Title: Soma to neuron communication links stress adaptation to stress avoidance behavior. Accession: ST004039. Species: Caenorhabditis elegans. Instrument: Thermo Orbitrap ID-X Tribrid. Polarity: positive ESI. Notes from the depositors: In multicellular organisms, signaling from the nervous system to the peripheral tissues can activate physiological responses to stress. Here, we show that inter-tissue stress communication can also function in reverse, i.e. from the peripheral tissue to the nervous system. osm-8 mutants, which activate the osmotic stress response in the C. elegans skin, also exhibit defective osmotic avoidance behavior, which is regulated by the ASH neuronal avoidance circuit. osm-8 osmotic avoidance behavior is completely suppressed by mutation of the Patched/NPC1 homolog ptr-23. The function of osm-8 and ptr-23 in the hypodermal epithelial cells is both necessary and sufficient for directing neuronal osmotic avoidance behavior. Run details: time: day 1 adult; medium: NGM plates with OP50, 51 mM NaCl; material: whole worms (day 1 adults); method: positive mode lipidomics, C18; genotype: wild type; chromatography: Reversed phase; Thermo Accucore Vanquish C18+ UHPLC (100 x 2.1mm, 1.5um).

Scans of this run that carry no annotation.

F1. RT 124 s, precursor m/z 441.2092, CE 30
strong (>30%): 52.986 59.061 89.060 133.087 214.092

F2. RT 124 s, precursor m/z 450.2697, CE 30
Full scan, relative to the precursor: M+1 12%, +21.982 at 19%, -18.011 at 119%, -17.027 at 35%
strong (>30%): 88.112 93.952 366.673 387.473 403.214

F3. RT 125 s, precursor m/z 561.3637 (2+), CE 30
strong (>30%): 123.117 202.108 216.123 312.713 454.304 561.365 824.535
medium (5-30%): 166.158 313.215 353.752

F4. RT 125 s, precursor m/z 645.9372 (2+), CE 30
strong (>30%): 645.937
medium (5-30%): 140.144 184.072 184.170 341.244 375.765 476.320 476.819 495.339 868.558

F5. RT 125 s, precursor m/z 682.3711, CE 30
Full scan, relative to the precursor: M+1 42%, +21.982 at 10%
strong (>30%): 184.073
weak (<5%): 86.096 104.107 125.000 185.077 682.375

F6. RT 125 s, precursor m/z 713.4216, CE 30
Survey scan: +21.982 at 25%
strong (>30%): 184.072 216.123 713.417
medium (5-30%): 123.117 298.202 320.700 506.699

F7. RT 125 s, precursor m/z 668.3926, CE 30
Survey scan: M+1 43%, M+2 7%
strong (>30%): 184.073
medium (5-30%): 86.096
weak (<5%): 87.022 104.107 186.077 333.150 345.862

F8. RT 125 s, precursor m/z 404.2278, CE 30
strong (>30%): 88.112 97.065 99.044 113.060 115.076 123.117 174.967 271.941

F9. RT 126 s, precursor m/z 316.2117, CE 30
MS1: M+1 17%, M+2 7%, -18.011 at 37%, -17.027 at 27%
strong (>30%): 72.931 102.091 111.044 120.142 216.122 316.214

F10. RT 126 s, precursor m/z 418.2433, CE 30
strong (>30%): 55.923 85.065 88.112 97.065 99.044 153.090

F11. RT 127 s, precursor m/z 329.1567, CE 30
strong (>30%): 73.897 196.788 255.120 291.151 329.156

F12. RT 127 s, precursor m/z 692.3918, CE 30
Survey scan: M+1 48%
strong (>30%): 184.073
weak (<5%): 86.097 104.107 209.879
